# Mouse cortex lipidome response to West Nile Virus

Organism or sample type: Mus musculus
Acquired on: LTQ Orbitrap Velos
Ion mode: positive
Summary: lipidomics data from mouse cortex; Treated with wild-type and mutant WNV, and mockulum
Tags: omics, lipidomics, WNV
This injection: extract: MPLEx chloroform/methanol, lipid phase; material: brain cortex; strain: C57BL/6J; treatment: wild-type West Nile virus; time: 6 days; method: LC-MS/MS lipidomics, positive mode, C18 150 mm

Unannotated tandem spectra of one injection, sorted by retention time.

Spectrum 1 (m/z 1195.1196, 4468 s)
strong (>30%): 1179.1245 1178.2039 850.7998
medium (5-30%): 841.3389 1153.4825 767.7936 923.1459 1160.2476 1146.3284 745.4979 1135.5955 829.8114 1164.1700 1145.2737

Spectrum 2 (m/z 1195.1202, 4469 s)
strong (>30%): 1195.1354 1177.1499
medium (5-30%): 1178.2235 1166.3568 1137.2273 932.0282 1106.8650 918.1057 1165.0509 1098.4651 938.5887 1020.6189 1153.5458 613.4692

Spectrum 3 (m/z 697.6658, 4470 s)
strong (>30%): 680.4907 323.3511 679.5882 599.5354
medium (5-30%): 340.1003 369.4015 662.5410 305.3667 639.4827 370.3276 311.2653 637.2391 578.7008
weak (<5%): 638.0482

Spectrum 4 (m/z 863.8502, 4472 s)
strong (>30%): 845.9141
medium (5-30%): 495.1824 667.7059 678.6373 833.5581 854.4626 563.7542 805.7362 716.4723 844.3923 828.4969 507.3950 730.9246 802.5387

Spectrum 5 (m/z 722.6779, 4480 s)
strong (>30%): 705.5560
medium (5-30%): 704.5616 369.3709 662.6331 579.4973
weak (<5%): 706.2782 309.2254 677.6514 356.2177 423.3685 663.6162 664.4603 642.5017 661.5853

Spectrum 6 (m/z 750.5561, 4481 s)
strong (>30%): 609.6547 390.2831 732.6417 364.3093 733.6882 387.3206 361.3170
medium (5-30%): 365.2388 366.2044 707.7462 386.2654 385.3252 652.6138 370.2949

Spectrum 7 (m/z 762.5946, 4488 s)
strong (>30%): 183.9602 745.7368
medium (5-30%): 184.9488 744.5573 727.6825 577.5282
weak (<5%): 663.5333 621.4771 186.0318 378.3328 709.9125 719.5143

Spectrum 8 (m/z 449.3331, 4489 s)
strong (>30%): 431.3018 291.2829 290.1591 432.2327
medium (5-30%): 141.1010 289.2809 309.1239 389.2066 403.4435 413.5097 142.1240 143.1776 407.4494 337.2088

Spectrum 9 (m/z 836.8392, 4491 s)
strong (>30%): 184.0730
medium (5-30%): 185.0768
weak (<5%): 730.7589 543.2184 392.7674 258.8117 378.1185 326.3651 281.1291 587.5540 355.0854

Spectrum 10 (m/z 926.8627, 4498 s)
strong (>30%): 541.5068 485.5137 513.5383 451.4988 423.4778 479.4927 909.2010 908.3114 507.5314 457.4265
medium (5-30%): 569.3075 605.4345 782.6849 840.0908

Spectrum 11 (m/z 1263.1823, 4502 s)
strong (>30%): 1247.2794
medium (5-30%): 1246.3632 463.4561 1090.1449 1219.2655 597.4441 790.9948 613.6426 503.8987 1097.0938 598.4342 818.6075 1245.4301 427.1747

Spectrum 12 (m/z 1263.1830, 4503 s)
strong (>30%): 1245.9747 999.7874 1244.5789 503.6768
medium (5-30%): 1246.8126 1203.2627 560.1061 1232.8134 1230.3972 1217.1830 1008.6342 697.9772 521.7581 1205.0127

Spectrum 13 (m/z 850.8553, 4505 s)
strong (>30%): 508.6044 536.5793 480.5020 535.5978 353.3721 521.5520 834.7826 354.3441 382.3614 552.5427 578.5632
medium (5-30%): 381.4084 564.7369 833.9659

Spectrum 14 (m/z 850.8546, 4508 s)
strong (>30%): 535.6199 577.6699 521.6023 353.3671 551.5316 507.5726 381.4183
medium (5-30%): 750.9617 451.4454 327.2341 479.5312 665.5206 833.4875 237.0700

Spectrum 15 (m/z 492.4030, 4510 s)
strong (>30%): 447.3171
medium (5-30%): 474.4116 475.3284 457.4365 434.4692
weak (<5%): 432.2234 325.2721

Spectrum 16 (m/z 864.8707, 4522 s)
strong (>30%): 508.6111 536.6140 507.5971 480.5726 395.4581 847.8865 535.5529
medium (5-30%): 423.5107 683.4305 367.4073 479.4518 382.4731 424.4613 368.4308

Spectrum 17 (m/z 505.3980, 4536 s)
strong (>30%): 487.3473
medium (5-30%): 488.3823 445.2306 447.5266 469.3475 446.1227 496.8736 319.2607 478.3837 428.3276 431.3538 471.3802
weak (<5%): 453.2834 277.3280

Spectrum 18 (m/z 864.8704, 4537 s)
strong (>30%): 782.8506 847.8965 805.3582 846.6853 829.6748
medium (5-30%): 762.7966 479.4952 676.5437 788.6503 806.7891 848.8016 856.3053 828.5510 531.6487

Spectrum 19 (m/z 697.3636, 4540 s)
strong (>30%): 680.3644 323.2400 599.5318
medium (5-30%): 311.3231 679.5006 305.3058 339.9624 678.5714 637.4554 661.6354 641.4813 639.3614
weak (<5%): 555.2799 381.2944

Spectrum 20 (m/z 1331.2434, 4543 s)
strong (>30%): 1315.1421 1331.2307
medium (5-30%): 613.6650 886.8589 750.7518 1313.7151 1233.1584
weak (<5%): 1179.2690 1177.7313 850.8932 755.0356 682.6258 600.5072 1272.3459

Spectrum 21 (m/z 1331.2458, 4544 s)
strong (>30%): 1273.5468 521.7030 1268.4362 1275.4828 1295.2294 1317.6431 955.9806 519.4167 341.1778 793.8014 917.8668 829.8070 1271.4207 1105.3024

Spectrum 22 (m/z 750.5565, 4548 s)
strong (>30%): 390.2923 609.5928 732.6448 364.3366 365.2892
medium (5-30%): 387.3162 361.2235 733.6211 366.2292 731.8629 386.2699 385.2607 707.6949 184.0360

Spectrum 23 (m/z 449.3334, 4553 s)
strong (>30%): 431.2601 291.1673
medium (5-30%): 290.1698 389.1885 432.2020 414.3459 433.1116 413.4792 85.0531 403.3774 407.2835 142.1427 421.4640 149.0009

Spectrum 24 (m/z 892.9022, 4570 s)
strong (>30%): 874.5128 535.5838 423.3841 451.4913 507.5808 395.4142 875.3795 875.9930 832.8339 479.5161 833.7278 856.5005
medium (5-30%): 720.7479 864.3574

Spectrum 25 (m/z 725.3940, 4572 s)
strong (>30%): 351.3177 627.6235 364.1971 707.7671 708.5149 706.6799 365.1955
medium (5-30%): 339.9084 333.3832 362.2281 666.4382 361.2966 667.3950 665.3944

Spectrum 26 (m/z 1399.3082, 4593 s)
strong (>30%): 1382.5645 461.4464 1339.5740 1332.8827 601.6610 297.2232 363.3220 1147.2668 1345.4242 1322.4811 1357.0740 1190.1753
medium (5-30%): 1354.4598 912.2249

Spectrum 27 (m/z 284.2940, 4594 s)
strong (>30%): 266.2064 267.2112 248.2842 249.1739
medium (5-30%): 247.2853 200.0490 151.8400 129.1130 224.1313
weak (<5%): 128.1423 150.0954 213.1423 238.2314 135.9887

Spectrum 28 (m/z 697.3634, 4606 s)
strong (>30%): 680.1224 323.2523 599.5650
medium (5-30%): 311.2428 636.9393 340.0597 609.3572 678.6299 305.1576 680.8273 313.1122 325.2483 649.6107 623.3618

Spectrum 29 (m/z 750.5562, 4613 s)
strong (>30%): 390.2778 609.6014 364.2234 732.5717 365.3243
medium (5-30%): 361.2324 733.7573 387.3710 707.5365 366.2680 731.7919 385.3612 386.2612 608.6808

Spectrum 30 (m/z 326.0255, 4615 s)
strong (>30%): 266.9891 266.0051 224.9784
weak (<5%): 223.9773 233.0358 153.0697

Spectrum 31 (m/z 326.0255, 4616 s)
strong (>30%): 266.0806 267.1054 308.2067
medium (5-30%): 309.3063 183.1058 307.3176 298.2890 284.2781 273.2245 279.2081 290.2780 270.2213 210.1458
weak (<5%): 296.0342

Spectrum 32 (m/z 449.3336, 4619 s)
strong (>30%): 431.3717 389.3509 290.2715
medium (5-30%): 291.1062 289.3141 142.1289 413.3576 361.1046 403.3786 141.1439 432.2771 375.2914 433.1955 391.2933

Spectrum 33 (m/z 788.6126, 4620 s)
strong (>30%): 183.9592
medium (5-30%): 647.4489 745.5476 770.6719
weak (<5%): 504.4274 703.5603 184.8468 728.5913 729.7686 524.5485

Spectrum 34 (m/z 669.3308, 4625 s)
strong (>30%): 651.6752 652.3615 295.1549
medium (5-30%): 339.8992 283.2633 311.2997 650.6524 609.4813 277.2516 365.2759 531.6318 413.2144 611.5863 549.2933

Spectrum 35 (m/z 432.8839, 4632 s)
strong (>30%): 320.8853 322.8747
medium (5-30%): 415.2761 318.8990 210.9301 208.9005
weak (<5%): 414.3736

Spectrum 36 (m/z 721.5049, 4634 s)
strong (>30%): 580.6349 703.7325 661.3569 685.6154 606.6751 184.1096 703.0096
medium (5-30%): 595.4248 663.3966 704.6831 575.6078 636.3336 579.4568 578.5654

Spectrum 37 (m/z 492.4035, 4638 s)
strong (>30%): 447.3242
medium (5-30%): 474.2796 475.2689 448.0525
weak (<5%): 434.4078 433.2730 456.3787 457.2159 446.4601 270.2343 432.3107

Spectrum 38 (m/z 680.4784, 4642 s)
strong (>30%): 662.4134 624.5213 663.5271
medium (5-30%): 620.3986 606.3923 621.4567 377.2358 506.2940 568.4615
weak (<5%): 507.5323 452.3164 486.2760 567.7832 366.3670

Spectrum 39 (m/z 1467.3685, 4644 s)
strong (>30%): 1451.4702 1467.3561
medium (5-30%): 1450.4452 1341.1909 597.5815 557.7534 577.4766 599.4003 891.8173 747.8796 917.8796 1096.9948 973.7828 395.3496

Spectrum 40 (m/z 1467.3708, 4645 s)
strong (>30%): 1407.2582 864.3181 571.6095 1450.3446 1280.4949 503.6125 748.3031 602.5493 892.0084 441.5272
medium (5-30%): 1293.9102 631.6773 1349.1018 871.6879

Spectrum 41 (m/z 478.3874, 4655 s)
strong (>30%): 460.3423 461.3339 418.2201 433.3804 459.3936 469.4613
medium (5-30%): 442.3300 420.2577 443.4474 416.3647 349.1361 362.2388 284.1710 389.3651

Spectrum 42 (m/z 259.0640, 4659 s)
strong (>30%): 241.1629 217.0121 199.1332 213.1681 151.1624 231.0504 223.0569 157.0803
medium (5-30%): 185.1441 242.0501 203.1177 201.0878 149.1847 204.0947

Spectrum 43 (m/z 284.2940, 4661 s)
strong (>30%): 266.2289 267.2281 248.1980
medium (5-30%): 249.2433 199.2199 247.2312 210.1244 200.0571 87.9606 206.0743 198.1191 185.0645 164.1470
weak (<5%): 214.2352

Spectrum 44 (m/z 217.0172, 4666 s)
strong (>30%): 199.1167 157.0934 154.9964 173.0831 189.1940
medium (5-30%): 143.0875 175.2092 174.0149 136.0325 161.1058 115.0361 180.8858 123.0285 158.9304

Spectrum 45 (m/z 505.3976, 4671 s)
strong (>30%): 487.3495
medium (5-30%): 488.4867 447.1927 496.5498 429.2680 417.2406 445.2219 371.2887 460.4221 341.2993 423.3222 469.4809 420.3966
weak (<5%): 363.2100

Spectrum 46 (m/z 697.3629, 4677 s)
strong (>30%): 599.5605 680.3504 323.3130 679.6851
medium (5-30%): 311.3484 340.0658 678.5228 577.6428 637.4238 312.2340 305.2544 551.7090 598.1248 594.5200

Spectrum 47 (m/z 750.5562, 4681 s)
strong (>30%): 390.2626 609.5537 364.2474 365.2867 732.6338 707.5426
medium (5-30%): 361.2668 366.2409 731.6747 386.3301 387.2628 385.2946 733.8158 715.6329

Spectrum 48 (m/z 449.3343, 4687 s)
strong (>30%): 431.4082 290.1815 389.2330
medium (5-30%): 432.2076 291.2187 141.0805 391.3038 413.3187 142.1676 289.2118 309.2736 364.0937 308.2886 375.4036

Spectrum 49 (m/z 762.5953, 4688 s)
strong (>30%): 183.9704
medium (5-30%): 745.6368 762.6029 744.5973 621.5789 719.5347 577.6017 185.0579
weak (<5%): 663.5272 378.3338 186.1291 677.3770 704.5311 702.5114

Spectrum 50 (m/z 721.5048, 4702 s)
strong (>30%): 703.2601 704.3011 661.5265 580.6532 623.5341 595.3568 658.0009 533.4844 606.5106
medium (5-30%): 184.0491 705.2209 593.0884 255.0487 636.1364

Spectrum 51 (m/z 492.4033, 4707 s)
strong (>30%): 447.2764
medium (5-30%): 474.3243 475.2119
weak (<5%): 483.7510 448.1604 484.3708 434.3177 456.4936 404.2545 270.2831 141.0109 407.3821 289.1239 417.8723

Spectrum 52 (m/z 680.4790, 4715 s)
strong (>30%): 662.4847 663.4451 624.3732
medium (5-30%): 620.3333 568.3204 608.5015 627.5056 623.7711 325.1588 486.0073 600.7925 622.4106 455.3082 599.4710

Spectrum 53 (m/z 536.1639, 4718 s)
strong (>30%): 299.0613 281.0508 415.0356 149.0446
medium (5-30%): 359.0274 221.0839 344.9764 223.0635 341.0171 167.0551 476.8691 503.1070
weak (<5%): 417.8544 239.0949

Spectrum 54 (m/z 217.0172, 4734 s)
strong (>30%): 157.0690 173.0951 199.1635 155.0356
medium (5-30%): 133.0802 147.0092 171.1169 111.1155 158.0542 175.1091 161.1152 181.1849 214.1108
weak (<5%): 109.9993

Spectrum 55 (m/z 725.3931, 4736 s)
strong (>30%): 627.5200 351.3897 707.4795
medium (5-30%): 708.4750 364.2842 365.2770 605.6570 339.8433 666.4718 333.3997 665.5306 682.4519 681.6199 626.5683

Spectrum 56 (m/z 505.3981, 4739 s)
strong (>30%): 487.4262
medium (5-30%): 488.3601 445.2487 423.2415 431.2821 447.3683 417.3745 469.4963 393.3856 403.3810 363.2559 391.3109 373.1739 496.9714

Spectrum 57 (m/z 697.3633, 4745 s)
strong (>30%): 599.5358 680.2004
medium (5-30%): 311.3548 679.0386 577.6277 340.0446 637.2993 638.9726 305.3476
weak (<5%): 612.2541 680.8994 441.2606 661.5814 627.5270

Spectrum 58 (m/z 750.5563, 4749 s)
strong (>30%): 390.2631 609.5549 732.5704 364.2406 707.5903 365.3055
medium (5-30%): 366.2693 387.3166 733.4788 361.3819 386.3430 690.5690 652.5757 692.9581

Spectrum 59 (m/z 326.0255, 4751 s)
strong (>30%): 266.9890 224.9783 266.0052
medium (5-30%): 223.9776 233.0356 153.0695
weak (<5%): 251.0464 222.9935

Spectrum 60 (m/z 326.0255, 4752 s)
strong (>30%): 266.0684 266.9796 308.2024
medium (5-30%): 309.2190 307.2792 267.8871 252.1840
weak (<5%): 100.0229 280.1299 238.0496 298.2828 240.2406 127.1050 290.0728

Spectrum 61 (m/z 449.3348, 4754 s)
strong (>30%): 150.0257 248.9553 149.0231 186.1884 386.0277 153.1929 123.1142 101.0538 417.5034

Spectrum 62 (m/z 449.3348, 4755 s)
strong (>30%): 431.3607 291.1901
medium (5-30%): 390.7271 142.0517 290.1779 389.1992 413.2118 309.1923 141.0615 432.3674 347.3489 267.0448 289.2034 375.2410

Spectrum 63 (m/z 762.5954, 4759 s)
strong (>30%): 183.9642
medium (5-30%): 745.4985 744.5275 185.0041 577.5375 621.6196 719.4004
weak (<5%): 663.5028 702.4697 677.1619 378.2181 186.0156 506.1940 505.2121

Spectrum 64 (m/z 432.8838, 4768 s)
strong (>30%): 320.8823 322.8431
medium (5-30%): 318.8563 210.9402 415.2856 208.9338
weak (<5%): 414.3041

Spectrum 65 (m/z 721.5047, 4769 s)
strong (>30%): 703.3331 661.4424 580.6031 704.1886 184.1113 636.1190 606.6574 623.6316 685.0259 533.5338 677.6370
medium (5-30%): 704.9542 423.2629 443.1089

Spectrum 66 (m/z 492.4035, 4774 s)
strong (>30%): 447.3090
medium (5-30%): 474.3214 446.6600 432.2374 475.2218 434.2737
weak (<5%): 433.1432 270.2387 448.1980 324.9553

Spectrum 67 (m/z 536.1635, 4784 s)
strong (>30%): 299.0610 281.0504 149.0445 415.0354
medium (5-30%): 344.9759 359.0279 221.0838 167.0549 341.0168 223.0625 326.9653 417.8569 239.0937 225.0427

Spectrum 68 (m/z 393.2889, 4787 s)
strong (>30%): 375.2570
medium (5-30%): 334.9365 333.1897 281.1497 311.2029 357.1859 351.2935 349.2605 347.2707 376.1026 239.1370 295.1974 287.0897 150.1014

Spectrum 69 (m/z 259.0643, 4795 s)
strong (>30%): 241.1620 213.0057 217.1568
medium (5-30%): 199.1041 242.2093 201.0999 231.0482 185.1019 215.0518 240.2025 229.0787 203.0788 173.0675 90.0460

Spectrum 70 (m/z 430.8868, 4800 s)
strong (>30%): 320.8625 318.8805
medium (5-30%): 208.8828 210.9251 311.2110
weak (<5%): 413.2022 343.0518

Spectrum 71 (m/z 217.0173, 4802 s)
strong (>30%): 173.0699 157.0152 199.0931 175.0399 155.0180 189.0955
medium (5-30%): 128.9829 159.0464 133.0755 147.1784 185.1103
weak (<5%): 114.9642 156.0473

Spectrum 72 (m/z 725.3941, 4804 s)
strong (>30%): 627.6375 351.3691
medium (5-30%): 708.3721 707.5343 365.2493 605.6810 681.5190 364.2781 706.6663 666.4735 682.5806 362.2039 680.5131 665.3292

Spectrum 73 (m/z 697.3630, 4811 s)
strong (>30%): 599.5062 323.3412 680.3909 678.7841 679.7225
medium (5-30%): 311.3435 577.6432 305.2444 637.4149 634.2244 639.4009 312.3024 573.5540 636.5904

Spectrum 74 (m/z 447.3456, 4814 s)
strong (>30%): 289.1474 141.0597
medium (5-30%): 307.1945 429.2757
weak (<5%): 387.3600 149.0163

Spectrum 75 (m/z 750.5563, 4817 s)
strong (>30%): 390.3486 609.6438 732.5137 750.5653 364.3875
medium (5-30%): 365.2380 707.5256 361.2827 387.2851 366.3033 692.0858 690.2206 665.3928 385.3126

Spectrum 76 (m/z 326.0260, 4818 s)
strong (>30%): 266.9891 224.9783 266.0051
medium (5-30%): 233.0358 223.9778
weak (<5%): 153.0696 222.9931 251.0465 229.1008

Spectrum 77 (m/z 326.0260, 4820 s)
strong (>30%): 265.9622 267.0233 308.2861
medium (5-30%): 307.2422 309.2139 280.1581 283.8530 193.1869 281.2425 279.1494 289.3098
weak (<5%): 270.1698 263.0855 237.0875

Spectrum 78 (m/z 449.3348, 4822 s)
strong (>30%): 149.0240 95.0847 150.0260 123.1169 109.1006 207.9642 236.9274 149.1366 223.9757 187.1299 115.9283 423.0414 270.0017

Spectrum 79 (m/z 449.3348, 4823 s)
strong (>30%): 431.4024 389.1359
medium (5-30%): 432.3936 290.1441 440.4066 291.0881 289.0391 141.1523 391.1470 413.4927 335.1909 421.4278 367.1210 361.2693

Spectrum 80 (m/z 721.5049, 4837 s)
strong (>30%): 703.6154 661.4707 580.5541 606.5479 704.6156 623.6245
medium (5-30%): 636.3135 702.6879 685.0009 663.3638 647.5558 505.5163 535.5352 184.0569

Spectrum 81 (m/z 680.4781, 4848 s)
strong (>30%): 662.5500 624.4365 663.4445
medium (5-30%): 620.5570 595.3303 621.9537 644.3009 346.0127 592.3503 661.9359 636.5058 568.3549
weak (<5%): 606.3688 655.9846

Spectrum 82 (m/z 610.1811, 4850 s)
strong (>30%): 355.0691 285.0088 221.0836
medium (5-30%): 149.0446 299.0612 281.0509 239.0939 283.2621 415.0359 400.9833 418.9946
weak (<5%): 344.9754 266.9983 225.0428

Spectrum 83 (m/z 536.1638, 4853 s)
strong (>30%): 281.0505 299.0612 149.0446 415.0355
medium (5-30%): 344.9755 221.0844 167.0552 359.0266 341.0170 223.0634 326.9662 417.8565 239.0931 476.8684

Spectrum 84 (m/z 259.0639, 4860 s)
strong (>30%): 259.0648
medium (5-30%): 217.0175 114.9133 156.9599
weak (<5%): 175.1113 241.1570 116.9674 240.2699 240.2293 117.0293 241.1929 171.1142 106.9041 149.8428

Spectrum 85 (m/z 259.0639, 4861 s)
strong (>30%): 241.2123 213.1425
medium (5-30%): 185.0861 199.1494 242.0773 217.0005 231.2210 240.2316 141.0190 159.1584 173.0832 230.2742 174.1195 215.1217

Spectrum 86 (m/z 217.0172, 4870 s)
strong (>30%): 199.0346 157.1106 173.0447 155.0038
medium (5-30%): 188.9946 160.9947 198.2036 176.0164 180.1284 158.0229 117.0305 170.9578
weak (<5%): 146.9709

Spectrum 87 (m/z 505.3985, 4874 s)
strong (>30%): 487.3619
medium (5-30%): 488.3649 417.2464 445.2220 431.1417 209.1505 460.8884 420.3296 447.2772 459.3055 319.1313 497.1605 469.4152 423.2106

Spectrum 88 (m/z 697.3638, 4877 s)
strong (>30%): 599.4581 680.3715 323.3390
medium (5-30%): 311.2876 679.4955 577.6660 340.0730 637.4163 305.3499 667.3583 678.6899 638.7487 573.5814 623.5156

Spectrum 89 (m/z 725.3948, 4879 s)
strong (>30%): 627.5750
medium (5-30%): 351.3574 681.5519 707.5411 708.3113 605.5534 365.2991 706.7126 626.5580 364.2552 666.5605 333.3869 339.8456 361.3265

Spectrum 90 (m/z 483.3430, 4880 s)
strong (>30%): 483.3463
medium (5-30%): 465.3000 466.4077 423.0885 329.1266
weak (<5%): 397.9733 409.1882 227.1333 395.2172 353.1884 351.2412 343.1992 474.2640 447.4312

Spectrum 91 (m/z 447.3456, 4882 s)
strong (>30%): 289.0754 141.1352
medium (5-30%): 307.1144 429.2925 99.1298 288.1872 148.9527
weak (<5%): 387.0746 389.2303
